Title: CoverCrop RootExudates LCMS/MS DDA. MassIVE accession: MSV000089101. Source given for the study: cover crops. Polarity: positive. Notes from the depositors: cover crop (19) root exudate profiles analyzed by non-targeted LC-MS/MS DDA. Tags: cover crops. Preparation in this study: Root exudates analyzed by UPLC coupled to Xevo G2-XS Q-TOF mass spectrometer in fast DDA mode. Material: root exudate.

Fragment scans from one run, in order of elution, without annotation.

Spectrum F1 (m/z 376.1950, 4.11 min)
|m/e|norm. int.|
|---|---|
|120.0819|999|
|263.1389|795|
|70.0653|653|
|217.1363|410|
|279.1740|180|
|263.1531|142|
|86.0977|107|
|169.1367|85|
|233.1612|81|
|376.1956|78|
|218.1362|78|
|257.1039|73|
|219.1215|62|
|144.0397|61|

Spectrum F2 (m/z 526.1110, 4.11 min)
|m/e|norm. int.|
|---|---|
|358.0913|999|
|427.6855|100|
|286.0778|94|
|214.0499|81|
|160.0809|78|
|161.1000|76|
|267.1128|68|
|336.1290|61|
|104.1095|60|
|386.1845|60|
|169.0499|58|
|509.1326|58|
|112.1156|54|
|120.0788|53|

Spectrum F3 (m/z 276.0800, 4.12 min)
|m/e|norm. int.|
|---|---|
|163.0267|999|
|191.0219|568|
|176.1062|258|
|121.0311|256|
|120.0216|213|
|194.1217|130|
|194.1121|90|
|121.0222|62|
|217.0784|51|
|192.0227|45|

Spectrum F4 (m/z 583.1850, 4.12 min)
|m/e|norm. int.|
|---|---|
|524.1619|999|
|426.1194|885|
|409.0921|562|
|566.1847|480|
|523.1727|389|
|566.3110|142|
|478.1503|130|
|184.0726|127|
|567.1899|115|
|523.1919|110|
|525.1623|105|
|104.1132|97|
|410.1016|68|
|104.1052|68|

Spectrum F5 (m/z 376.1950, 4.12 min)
|m/e|norm. int.|
|---|---|
|120.0806|999|
|70.0656|823|
|217.1329|625|
|263.1411|558|
|86.0986|174|
|217.1436|157|
|169.1348|138|
|257.0991|130|
|218.1380|109|
|279.1705|108|
|210.0740|96|
|130.0880|75|
|255.0709|69|
|183.1460|69|

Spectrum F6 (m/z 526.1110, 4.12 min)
|m/e|norm. int.|
|---|---|
|358.0906|999|
|151.0410|161|
|359.0952|133|
|214.0553|101|
|114.0580|82|
|248.1312|73|
|359.0797|66|
|329.1076|62|
|326.0712|60|
|438.7181|60|
|509.1818|60|
|318.1260|59|
|191.0371|52|
|336.1361|50|

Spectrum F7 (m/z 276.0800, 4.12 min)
|m/e|norm. int.|
|---|---|
|163.0261|999|
|191.0203|482|
|120.0202|193|
|176.1093|156|
|194.1200|147|
|121.0282|131|
|121.0347|80|
|148.1108|40|
|164.0265|40|

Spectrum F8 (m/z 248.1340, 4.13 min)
|m/e|norm. int.|
|---|---|
|120.0808|999|
|112.1124|586|
|107.0504|306|
|103.0598|284|
|83.0860|204|
|166.0855|140|
|131.0542|116|
|115.0591|85|
|135.0576|85|
|246.0764|83|
|103.0527|79|
|148.0761|78|
|155.0850|75|
|123.0837|63|

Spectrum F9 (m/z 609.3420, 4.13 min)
|m/e|norm. int.|
|---|---|
|229.1194|999|
|268.1656|200|
|353.2566|87|
|183.1466|79|
|230.1212|78|
|183.1562|67|
|381.2525|48|
|132.0678|42|

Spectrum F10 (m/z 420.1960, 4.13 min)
|m/e|norm. int.|
|---|---|
|114.0564|999|
|174.0786|450|
|127.0375|156|
|300.1089|141|
|128.0721|115|
|110.0645|93|
|145.0521|86|
|109.0281|83|
|128.0632|77|
|96.0452|63|
|85.0303|54|
|120.0872|50|
|282.0977|50|
|116.0578|47|

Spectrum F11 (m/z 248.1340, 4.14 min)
|m/e|norm. int.|
|---|---|
|120.0852|999|
|112.1133|771|
|120.0767|700|
|107.0488|391|
|91.0568|327|
|166.0869|305|
|83.0898|234|
|149.0967|195|
|115.0529|189|
|148.1238|184|
|220.1088|159|
|55.0571|136|
|104.0541|136|
|145.0719|136|

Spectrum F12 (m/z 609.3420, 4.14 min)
|m/e|norm. int.|
|---|---|
|229.1192|999|
|268.1676|235|
|230.1266|84|
|381.2518|68|
|183.1492|52|
|353.2508|52|

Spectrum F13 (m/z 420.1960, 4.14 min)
|m/e|norm. int.|
|---|---|
|114.0565|999|
|174.0833|229|
|174.0731|201|
|128.0722|181|
|300.1088|101|
|145.0491|84|
|127.0387|73|
|139.0788|67|
|96.0456|60|
|301.1260|53|
|81.0315|49|
|179.0771|46|
|109.0242|44|
|357.1645|43|

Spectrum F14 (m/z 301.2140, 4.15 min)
|m/e|norm. int.|
|---|---|
|244.1316|999|
|100.1122|591|
|198.1286|265|
|100.1218|222|
|131.0476|162|
|206.1069|158|
|184.1289|134|
|143.0609|130|
|265.2304|104|
|107.0537|95|
|86.1016|92|
|96.0808|90|
|131.0881|82|
|284.1183|81|

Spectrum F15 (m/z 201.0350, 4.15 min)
|m/e|norm. int.|
|---|---|
|170.0477|999|
|104.0504|354|
|115.0436|206|
|142.0528|184|
|171.0516|83|
|114.0318|61|
|169.0387|61|
|141.0446|58|
|143.0359|50|
|155.0605|43|

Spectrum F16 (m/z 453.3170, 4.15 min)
|m/e|norm. int.|
|---|---|
|435.3344|999|
|322.2513|451|
|436.3398|301|
|209.1667|206|
|114.0902|114|
|323.2549|96|
|340.2653|93|
|226.1949|56|
|228.1563|54|

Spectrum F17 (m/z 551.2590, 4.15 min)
|m/e|norm. int.|
|---|---|
|534.2576|999|
|391.2350|159|
|462.2699|156|
|327.1082|112|
|453.3654|111|
|372.1110|106|
|535.2568|103|
|405.6716|91|
|404.2419|83|
|248.1526|73|
|195.0824|69|
|352.1794|68|
|130.0864|67|
|369.2286|66|

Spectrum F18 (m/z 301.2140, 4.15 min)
|m/e|norm. int.|
|---|---|
|244.1339|999|
|198.1297|631|
|100.1092|206|
|131.0513|203|
|100.1151|196|
|154.1230|138|
|103.0574|112|
|173.0687|95|
|91.0651|91|
|101.1168|80|
|91.0573|77|
|119.0910|76|
|135.0906|76|
|121.1061|75|

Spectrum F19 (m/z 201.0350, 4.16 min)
|m/e|norm. int.|
|---|---|
|170.0483|999|
|104.0500|215|
|142.0518|214|
|115.0421|167|
|142.0588|111|
|114.0330|110|
|171.0520|106|
|104.0564|86|
|169.0428|77|
|111.0565|47|
|141.0441|42|

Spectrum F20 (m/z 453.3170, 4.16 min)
|m/e|norm. int.|
|---|---|
|435.3334|999|
|322.2504|380|
|436.3372|228|
|209.1674|197|
|114.0911|115|
|228.1634|75|
|323.2535|72|
|226.1908|64|
|339.2823|54|

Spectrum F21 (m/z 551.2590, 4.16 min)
|m/e|norm. int.|
|---|---|
|534.2530|999|
|437.2419|272|
|391.2345|244|
|534.1194|218|
|235.1207|197|
|399.8900|186|
|372.1072|178|
|381.2075|178|
|334.6833|175|
|535.2513|140|
|156.0484|133|
|438.1685|128|
|453.1416|122|
|423.1066|117|

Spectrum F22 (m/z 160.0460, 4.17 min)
|m/e|norm. int.|
|---|---|
|117.0580|999|
|129.0579|225|
|90.0479|217|
|145.0536|172|
|128.0499|150|
|102.0472|126|
|89.0392|113|
|144.0434|62|
|77.0405|44|
|101.0383|43|
|118.0629|43|
|101.0436|42|

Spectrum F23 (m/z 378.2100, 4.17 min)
|m/e|norm. int.|
|---|---|
|86.0966|999|
|185.1656|865|
|120.0813|180|
|166.0899|149|
|72.0803|122|
|72.0858|63|
|87.1001|58|
|186.1647|54|
|120.0878|52|
|265.1589|45|

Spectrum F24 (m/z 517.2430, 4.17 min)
|m/e|norm. int.|
|---|---|
|306.1674|999|
|325.1130|690|
|438.2031|561|
|177.0581|493|
|305.1624|368|
|306.1819|354|
|355.1220|242|
|130.0679|238|
|246.1123|238|
|171.0934|229|
|307.1794|211|
|455.2458|210|
|201.0619|206|
|193.0838|173|

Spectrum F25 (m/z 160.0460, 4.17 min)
|m/e|norm. int.|
|---|---|
|117.0582|999|
|129.0576|324|
|90.0472|292|
|128.0516|281|
|89.0393|236|
|102.0463|184|
|145.0528|142|
|101.0410|87|
|118.0604|48|
|102.0520|48|

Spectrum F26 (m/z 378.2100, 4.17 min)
|m/e|norm. int.|
|---|---|
|86.0976|999|
|185.1661|833|
|120.0805|113|
|72.0784|112|
|72.0842|89|
|166.0910|77|
|120.0881|64|

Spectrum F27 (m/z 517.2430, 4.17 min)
|m/e|norm. int.|
|---|---|
|306.1706|999|
|177.0551|506|
|171.0964|298|
|438.2009|261|
|325.1083|207|
|114.1034|181|
|201.0593|177|
|439.2090|161|
|327.1375|124|
|305.1638|122|
|131.1318|116|
|258.1149|114|
|355.1205|111|
|309.1345|108|

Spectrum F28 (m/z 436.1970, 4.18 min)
|m/e|norm. int.|
|---|---|
|322.1445|999|
|265.0930|651|
|265.0811|266|
|348.1298|207|
|266.0921|172|
|419.1947|166|
|172.1427|139|
|155.1211|128|
|349.1281|125|
|155.1135|109|
|198.1222|84|
|323.1447|84|
|419.2258|76|
|348.1145|74|

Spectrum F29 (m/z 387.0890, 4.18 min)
|m/e|norm. int.|
|---|---|
|356.0960|999|
|194.0446|396|
|356.1096|264|
|357.1022|224|
|193.0472|185|
|185.0498|138|
|193.0314|105|
|195.0540|83|
|185.0367|69|
|305.1322|67|
|128.0483|64|
|235.0602|62|
|114.0952|60|
|218.1132|53|

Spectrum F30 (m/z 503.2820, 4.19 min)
|m/e|norm. int.|
|---|---|
|133.0879|999|
|89.0590|940|
|89.0661|713|
|279.0500|295|
|426.2351|163|
|399.2367|119|
|246.1981|114|
|177.1164|112|
|141.0321|103|
|86.0977|98|
|404.2466|89|
|443.2112|89|
|109.0270|87|
|385.1314|87|

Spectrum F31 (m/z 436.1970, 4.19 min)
|m/e|norm. int.|
|---|---|
|322.1413|999|
|265.0857|673|
|323.1478|308|
|348.1259|299|
|418.2251|276|
|155.1180|193|
|291.0655|164|
|172.1463|161|
|275.0650|149|
|231.1261|119|
|406.2272|109|
|198.1235|106|
|176.0689|106|
|419.1953|97|

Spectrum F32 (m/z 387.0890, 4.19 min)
|m/e|norm. int.|
|---|---|
|356.1000|999|
|193.0407|273|
|194.0448|252|
|185.0420|154|
|357.0952|112|
|357.1091|79|
|195.0505|65|
|186.0516|43|
|321.0457|43|
|182.0603|41|

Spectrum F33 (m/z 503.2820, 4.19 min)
|m/e|norm. int.|
|---|---|
|133.0874|999|
|89.0627|884|
|89.0558|323|
|279.0485|307|
|177.1123|147|
|120.0788|140|
|503.2796|139|
|130.0654|127|
|144.1099|124|
|90.0639|122|
|374.1511|120|
|488.1667|112|
|319.1875|96|
|421.2057|95|

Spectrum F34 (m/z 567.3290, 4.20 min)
|m/e|norm. int.|
|---|---|
|286.1765|999|
|211.1449|257|
|183.1503|162|
|169.0978|123|
|287.1786|80|
|282.1828|50|
|141.1040|49|
|399.2603|48|

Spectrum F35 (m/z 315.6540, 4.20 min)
|m/e|norm. int.|
|---|---|
|110.0739|999|
|234.1102|295|
|130.0492|247|
|223.1530|238|
|275.0504|237|
|218.1248|229|
|187.0896|220|
|207.1439|206|
|269.1638|203|
|110.0660|201|
|254.1471|200|
|269.1730|191|
|167.0642|177|
|242.0144|175|

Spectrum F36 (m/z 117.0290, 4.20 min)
|m/e|norm. int.|
|---|---|
|89.0389|999|
|90.0466|445|
|77.0414|53|

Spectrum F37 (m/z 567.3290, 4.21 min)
|m/e|norm. int.|
|---|---|
|286.1761|999|
|211.1449|237|
|183.1498|155|
|169.0993|92|
|287.1771|72|
|399.2642|54|
|282.1823|46|

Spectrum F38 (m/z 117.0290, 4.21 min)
|m/e|norm. int.|
|---|---|
|89.0398|999|
|90.0458|349|
|91.0536|105|
|77.0412|53|

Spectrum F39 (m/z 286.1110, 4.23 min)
|m/e|norm. int.|
|---|---|
|160.0758|999|
|145.0522|947|
|139.0735|642|
|117.0579|528|
|254.1166|307|
|128.0505|269|
|129.0561|145|
|130.0657|127|
|255.1222|94|
|145.0760|89|
|146.0556|70|
|161.0777|67|
|127.0721|65|
|129.0633|58|

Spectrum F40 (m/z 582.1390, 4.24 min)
|m/e|norm. int.|
|---|---|
|358.0894|999|
|359.0916|121|
|214.0471|75|

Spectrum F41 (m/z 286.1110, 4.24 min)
|m/e|norm. int.|
|---|---|
|160.0764|999|
|145.0525|859|
|139.0732|547|
|117.0580|408|
|254.1154|293|
|128.0501|266|
|129.0570|119|
|255.1212|92|
|130.0657|86|
|145.0779|80|
|161.0813|61|
|127.0748|42|
|126.0656|42|

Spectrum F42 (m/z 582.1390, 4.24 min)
|m/e|norm. int.|
|---|---|
|358.0900|999|
|214.0526|82|
|359.1087|46|
|359.0898|44|

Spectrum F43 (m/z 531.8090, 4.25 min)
|m/e|norm. int.|
|---|---|
|429.2348|999|
|373.2333|325|
|316.7123|250|
|422.7669|236|
|438.3105|207|
|408.7727|187|
|332.1825|183|
|226.1576|149|
|359.2349|149|
|373.7357|141|
|430.2386|139|
|352.2473|137|
|169.1320|133|
|310.1736|126|

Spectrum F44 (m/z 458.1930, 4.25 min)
|m/e|norm. int.|
|---|---|
|381.1332|999|
|399.1450|234|
|382.1400|215|
|369.1349|158|
|309.1172|43|
|400.1482|43|

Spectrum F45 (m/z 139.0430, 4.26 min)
|m/e|norm. int.|
|---|---|
|68.0255|999|
|87.0295|132|
|113.0394|119|
|81.0693|87|
|94.0641|83|
|55.0333|62|
|92.0549|61|
|89.0445|58|
|81.0777|55|
|99.0262|55|
|65.0408|53|
|99.0092|49|
|88.0262|45|
|98.0990|45|

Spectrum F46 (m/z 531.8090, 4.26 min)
|m/e|norm. int.|
|---|---|
|429.2339|999|
|373.2339|324|
|316.7106|257|
|422.7687|227|
|408.7721|218|
|185.1313|202|
|332.1829|202|
|438.3065|182|
|213.1231|170|
|423.2701|130|
|169.1319|126|
|430.2397|122|
|409.2800|117|
|521.3462|103|

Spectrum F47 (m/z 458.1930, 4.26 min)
|m/e|norm. int.|
|---|---|
|381.1330|999|
|399.1435|238|
|382.1379|146|
|369.1360|117|
|400.1465|43|
|399.1615|42|

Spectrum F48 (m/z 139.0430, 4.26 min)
|m/e|norm. int.|
|---|---|
|68.0241|999|
|68.0277|326|
|99.0136|206|
|97.0295|90|
|113.0367|90|
|65.0369|85|
|93.0392|63|
|97.0531|61|
|93.0315|59|
|56.9667|55|
|67.0548|48|
|121.0254|46|
|106.0755|44|
|110.0397|44|

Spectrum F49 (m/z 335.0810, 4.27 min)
|m/e|norm. int.|
|---|---|
|146.0600|999|
|128.0499|177|
|237.0040|158|
|261.1499|80|
|215.0473|74|
|215.0568|73|
|70.0626|65|
|263.1477|62|
|70.0672|55|
|91.0546|54|
|313.1536|52|
|128.0441|52|
|174.0142|50|
|128.0615|48|

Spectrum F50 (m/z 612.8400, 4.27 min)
|m/e|norm. int.|
|---|---|
|429.2374|999|
|570.8280|443|
|430.2393|316|
|571.3304|311|
|595.3510|266|
|476.7775|231|
|461.7764|217|
|485.7740|195|
|86.1011|174|
|532.3306|157|
|594.8395|154|
|380.2397|152|
|288.0602|136|
|443.1204|136|

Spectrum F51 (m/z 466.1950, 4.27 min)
|m/e|norm. int.|
|---|---|
|184.0740|999|
|104.1071|688|
|210.1562|232|
|385.9752|211|
|104.1151|176|
|145.0574|131|
|297.0594|129|
|418.1031|116|
|135.1244|102|
|161.0999|95|
|406.1387|92|
|306.1249|90|
|277.1359|85|
|69.0752|84|

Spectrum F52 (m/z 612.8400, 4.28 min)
|m/e|norm. int.|
|---|---|
|429.2376|999|
|594.8471|588|
|595.3591|254|
|379.7228|246|
|526.8320|246|
|595.3362|234|
|429.2769|231|
|597.3456|174|
|521.3356|167|
|571.3256|167|
|391.2509|161|
|415.2635|159|
|486.2745|157|
|429.7584|155|

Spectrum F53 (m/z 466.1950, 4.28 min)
|m/e|norm. int.|
|---|---|
|104.1087|999|
|184.0728|659|
|177.0050|433|
|210.1491|369|
|223.1392|290|
|96.0798|285|
|207.0665|273|
|193.1411|253|
|337.2120|247|
|206.0253|224|
|339.2929|221|
|361.2171|215|
|449.3132|189|
|251.1386|180|

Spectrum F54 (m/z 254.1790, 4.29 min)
|m/e|norm. int.|
|---|---|
|142.1608|999|
|100.1127|792|
|124.0763|432|
|86.0993|258|
|106.0655|164|
|170.0727|129|
|180.1379|115|
|58.0672|66|
|198.1505|55|
|101.1145|49|
|118.0746|45|
|143.1608|42|
|130.0652|41|

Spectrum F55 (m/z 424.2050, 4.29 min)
|m/e|norm. int.|
|---|---|
|112.1123|999|
|172.1331|411|
|316.1770|338|
|91.0513|159|
|91.0577|159|
|145.0464|120|
|172.1431|115|
|202.1634|105|
|145.0558|100|
|113.1176|96|
|180.0715|95|
|127.0369|87|
|180.0617|79|
|187.0594|77|

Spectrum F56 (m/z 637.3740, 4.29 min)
|m/e|norm. int.|
|---|---|
|328.1866|999|
|329.1913|139|
|231.1358|85|

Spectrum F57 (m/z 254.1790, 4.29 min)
|m/e|norm. int.|
|---|---|
|142.1593|999|
|100.1125|960|
|124.0773|640|
|86.0965|268|
|180.1400|126|
|106.0681|123|
|198.1457|70|
|170.0743|57|
|58.0672|51|
|198.1539|49|
|96.0876|42|
|58.0636|40|

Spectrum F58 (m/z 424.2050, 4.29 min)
|m/e|norm. int.|
|---|---|
|112.1121|999|
|172.1318|404|
|316.1786|384|
|112.1189|254|
|91.0530|220|
|91.0593|123|
|280.1568|119|
|109.0317|86|
|127.0409|80|
|90.0540|72|
|187.0617|63|
|113.1171|54|
|424.2035|52|
|216.0869|51|

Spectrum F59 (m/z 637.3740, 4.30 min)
|m/e|norm. int.|
|---|---|
|328.1869|999|
|329.1899|111|
|231.1343|79|

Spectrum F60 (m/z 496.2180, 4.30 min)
|m/e|norm. int.|
|---|---|
|438.1183|999|
|408.1459|933|
|479.2260|489|
|325.1097|383|
|478.2315|261|
|351.0831|159|
|149.0599|148|
|409.1530|132|
|480.2235|116|
|175.0365|82|
|425.1810|75|
|246.1163|72|
|382.1679|68|
|407.1744|67|

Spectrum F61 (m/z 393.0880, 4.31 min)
|m/e|norm. int.|
|---|---|
|349.1295|999|
|307.1151|275|
|350.1362|179|
|204.9831|84|
|265.1490|82|
|357.0137|48|
|331.1180|45|
|306.2253|44|
|155.1250|43|
|386.0608|43|
|282.0547|40|
|310.9774|40|

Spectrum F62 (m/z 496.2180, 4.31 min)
|m/e|norm. int.|
|---|---|
|408.1472|999|
|438.1192|788|
|409.1405|265|
|479.2219|265|
|325.1083|230|
|149.0623|199|
|425.1682|143|
|350.1051|118|
|136.0931|117|
|478.2292|115|
|480.2311|109|
|175.0471|99|
|160.0772|98|
|378.9597|93|

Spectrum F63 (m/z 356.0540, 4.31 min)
|m/e|norm. int.|
|---|---|
|114.0941|999|
|196.1679|206|
|204.9839|198|
|326.2816|175|
|100.1133|171|
|297.1144|163|
|158.1234|163|
|330.0863|150|
|177.1105|149|
|114.0845|139|
|149.0323|137|
|204.9947|134|
|148.1316|132|
|265.1054|127|

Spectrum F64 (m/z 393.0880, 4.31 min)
|m/e|norm. int.|
|---|---|
|349.1272|999|
|307.1158|248|
|347.1456|165|
|307.1060|142|
|221.0469|124|
|350.1270|112|
|350.1399|105|
|147.0495|82|
|310.9676|81|
|252.1534|79|
|181.0469|76|
|314.1911|76|
|329.1196|74|
|351.1974|74|

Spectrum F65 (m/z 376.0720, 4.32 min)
|m/e|norm. int.|
|---|---|
|185.0442|999|
|120.0793|586|
|214.0489|567|
|331.1159|508|
|345.0852|455|
|229.1328|394|
|120.0863|368|
|295.1632|300|
|215.0817|288|
|359.1486|273|
|359.0311|227|
|161.0565|225|
|301.0797|219|
|341.0341|216|

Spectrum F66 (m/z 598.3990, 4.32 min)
|m/e|norm. int.|
|---|---|
|580.4088|999|
|341.2443|689|
|454.3281|509|
|468.3073|414|
|581.3939|392|
|228.1595|301|
|581.4198|290|
|453.3448|277|
|114.0914|235|
|358.2689|208|
|354.2355|183|
|337.2123|157|
|436.3180|157|
|210.1534|157|

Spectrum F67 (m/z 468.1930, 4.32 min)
|m/e|norm. int.|
|---|---|
|216.1220|999|
|130.0653|931|
|156.1050|845|
|134.0446|740|
|91.0551|638|
|342.1566|581|
|145.0510|484|
|360.1668|352|
|127.0402|330|
|134.0531|268|
|146.0602|261|
|307.1067|257|
|260.0800|251|
|216.1371|229|

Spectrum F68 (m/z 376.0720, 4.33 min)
|m/e|norm. int.|
|---|---|
|214.0500|999|
|301.0746|714|
|185.0487|695|
|183.0283|523|
|120.0848|486|
|331.1159|425|
|214.0412|402|
|345.0840|382|
|331.1291|378|
|167.0734|318|
|316.0965|284|
|185.0396|281|
|249.1168|240|
|120.0773|237|

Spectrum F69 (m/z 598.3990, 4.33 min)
|m/e|norm. int.|
|---|---|
|580.4073|999|
|581.3937|935|
|341.2470|633|
|468.3059|434|
|454.3309|430|
|453.3438|323|
|471.3570|220|
|210.1498|206|
|241.1579|202|
|358.2667|190|
|358.2941|186|
|228.1599|183|
|357.2856|174|
|454.3168|168|

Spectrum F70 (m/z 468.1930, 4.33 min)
|m/e|norm. int.|
|---|---|
|216.1219|999|
|156.1019|935|
|134.0450|899|
|145.0511|791|
|130.0660|634|
|342.1549|509|
|91.0563|404|
|260.0719|230|
|360.1603|221|
|88.0382|212|
|242.0694|197|
|127.0379|190|
|91.0515|187|
|204.0742|180|

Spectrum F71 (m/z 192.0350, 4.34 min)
|m/e|norm. int.|
|---|---|
|117.0578|999|
|104.0501|449|
|116.0500|306|
|90.0477|158|
|105.0563|150|
|132.0471|150|
|159.0334|144|
|144.0460|99|
|89.0364|86|
|89.0434|83|
|91.0560|72|
|131.0374|68|
|77.0411|64|
|118.0647|55|

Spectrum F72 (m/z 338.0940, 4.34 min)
|m/e|norm. int.|
|---|---|
|160.0768|999|
|130.0670|991|
|146.0645|182|
|128.0509|162|
|148.0727|150|
|145.0530|143|
|158.0646|98|
|131.0763|86|
|117.0603|86|
|133.0521|84|
|133.0356|83|
|199.1146|76|
|256.0962|68|
|131.0700|66|

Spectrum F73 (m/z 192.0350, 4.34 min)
|m/e|norm. int.|
|---|---|
|117.0568|999|
|104.0489|494|
|116.0498|474|
|89.0407|247|
|132.0439|180|
|159.0319|159|
|105.0579|114|
|133.0136|111|
|144.0470|99|
|90.0439|85|
|90.0501|84|
|91.0568|81|
|118.0624|79|
|103.0419|77|

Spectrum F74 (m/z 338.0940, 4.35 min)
|m/e|norm. int.|
|---|---|
|160.0800|999|
|130.0710|796|
|130.0632|619|
|172.0787|353|
|158.0617|303|
|132.0515|278|
|112.1143|229|
|183.0960|226|
|144.0791|223|
|135.0834|199|
|161.0813|196|
|250.0925|191|
|308.1330|185|
|128.0534|182|

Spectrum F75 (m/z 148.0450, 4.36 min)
|m/e|norm. int.|
|---|---|
|117.0550|999|
|104.0498|995|
|117.0609|917|
|91.0549|519|
|89.0394|490|
|105.0567|385|
|133.0553|345|
|105.0666|240|
|121.0655|220|
|90.0442|166|
|90.0505|155|
|116.0475|152|
|116.0565|117|
|118.0577|104|

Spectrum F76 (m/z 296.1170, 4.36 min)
|m/e|norm. int.|
|---|---|
|197.0451|999|
|214.0878|318|
|192.0992|254|
|208.1212|172|
|237.0009|158|
|169.0468|116|
|171.0759|114|
|118.0443|112|
|179.0770|109|
|108.0825|98|
|192.1052|98|
|111.0488|95|
|220.0905|91|
|112.1130|88|

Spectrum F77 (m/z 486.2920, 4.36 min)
|m/e|norm. int.|
|---|---|
|341.2462|999|
|228.1612|771|
|114.0910|480|
|210.1477|392|
|323.2322|346|
|196.1702|303|
|468.3069|197|
|159.0940|171|
|337.2123|168|
|324.2482|156|
|245.1860|155|
|427.1366|145|
|355.2269|141|
|242.1417|130|

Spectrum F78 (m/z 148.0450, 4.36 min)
|m/e|norm. int.|
|---|---|
|117.0565|999|
|104.0486|463|
|90.0475|450|
|89.0404|419|
|91.0535|378|
|104.0544|289|
|105.0567|245|
|133.0533|130|
|116.0503|97|
|77.0415|80|
|65.0370|44|

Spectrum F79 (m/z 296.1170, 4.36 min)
|m/e|norm. int.|
|---|---|
|197.0453|999|
|214.0846|398|
|192.0992|274|
|125.0664|216|
|164.0274|204|
|193.0117|196|
|204.9807|186|
|214.9635|167|
|125.0558|149|
|239.1098|129|
|112.1087|125|
|236.9975|122|
|169.0450|120|
|137.0992|118|

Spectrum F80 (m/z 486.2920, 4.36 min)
|m/e|norm. int.|
|---|---|
|341.2428|999|
|228.1590|669|
|114.0934|558|
|210.1508|489|
|427.1392|382|
|323.2287|289|
|324.2629|240|
|324.2514|224|
|342.2540|206|
|196.1657|201|
|159.0925|198|
|468.3025|181|
|486.2896|169|
|196.1752|165|

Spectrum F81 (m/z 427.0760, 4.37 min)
|m/e|norm. int.|
|---|---|
|395.0761|999|
|380.0568|337|
|308.0695|278|
|367.0811|240|
|352.0576|215|
|349.0790|172|
|291.0655|160|
|349.0630|148|
|377.0648|148|
|396.0785|146|
|335.0550|144|
|321.0767|99|
|334.0478|84|
|263.0767|83|

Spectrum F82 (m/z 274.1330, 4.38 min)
|m/e|norm. int.|
|---|---|
|83.0857|999|
|242.0220|538|
|151.1113|516|
|214.0241|424|
|111.0438|411|
|193.1294|360|
|157.0524|359|
|203.1118|359|
|170.1228|289|
|159.1057|281|
|147.1181|268|
|192.1343|266|
|175.1207|263|
|126.0908|260|

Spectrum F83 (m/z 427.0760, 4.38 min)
|m/e|norm. int.|
|---|---|
|395.0759|999|
|380.0535|302|
|349.0711|291|
|367.0804|243|
|352.0596|242|
|308.0685|238|
|396.0795|196|
|335.0553|162|
|291.0641|149|
|263.0716|134|
|377.0639|121|
|362.0447|102|
|321.0776|97|
|363.0505|95|

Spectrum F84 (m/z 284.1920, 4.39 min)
|m/e|norm. int.|
|---|---|
|184.1339|999|
|166.1225|683|
|93.0720|101|
|131.0835|100|
|148.1123|92|
|138.1271|83|
|81.0723|83|
|121.1036|74|
|185.1364|70|
|103.0552|66|
|79.0578|61|
|167.1242|53|
|121.1095|44|
|138.1341|41|

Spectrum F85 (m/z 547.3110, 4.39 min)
|m/e|norm. int.|
|---|---|
|89.0603|999|
|133.0843|835|
|133.0930|480|
|177.1139|235|
|227.0627|80|
|201.0673|74|
|547.3169|73|
|385.9784|73|
|87.0506|66|
|488.1728|66|
|87.0415|62|
|134.0893|60|
|135.1047|58|
|478.7403|55|

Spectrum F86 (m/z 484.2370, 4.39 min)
|m/e|norm. int.|
|---|---|
|172.1335|999|
|376.1962|160|
|154.1253|124|
|173.1373|95|
|274.1266|80|
|274.1389|77|
|232.1548|70|
|187.0641|68|
|262.1820|66|
|130.0889|59|
|127.0386|56|
|158.1171|50|
|109.0263|45|
|419.1922|44|

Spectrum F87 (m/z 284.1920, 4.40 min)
|m/e|norm. int.|
|---|---|
|184.1335|999|
|166.1225|952|
|138.1293|178|
|167.1269|140|
|148.1114|137|
|121.1017|124|
|81.0706|94|
|79.0548|68|
|93.0713|61|
|136.1141|58|
|131.0852|58|
|131.0932|53|
|120.0814|50|
|91.0555|49|

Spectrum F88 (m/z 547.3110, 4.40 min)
|m/e|norm. int.|
|---|---|
|133.0862|999|
|89.0598|694|
|89.0660|268|
|325.0321|186|
|227.0590|135|
|365.0593|122|
|529.2534|105|
|547.3161|100|
|307.0131|85|
|177.1104|84|
|341.1004|84|
|177.1195|73|
|388.1559|70|
|134.0876|63|

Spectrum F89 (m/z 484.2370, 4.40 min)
|m/e|norm. int.|
|---|---|
|172.1340|999|
|274.1332|303|
|130.0898|190|
|232.1519|93|
|211.1758|86|
|173.1453|74|
|158.1158|69|
|274.1532|68|
|484.2322|65|
|262.1795|63|
|358.1846|56|
|196.1810|55|
|145.0482|52|
|91.0520|50|

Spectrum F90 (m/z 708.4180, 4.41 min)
|m/e|norm. int.|
|---|---|
|708.4281|999|
|385.2078|695|
|386.2122|95|

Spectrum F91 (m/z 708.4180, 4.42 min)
|m/e|norm. int.|
|---|---|
|385.2085|999|
|386.2135|141|
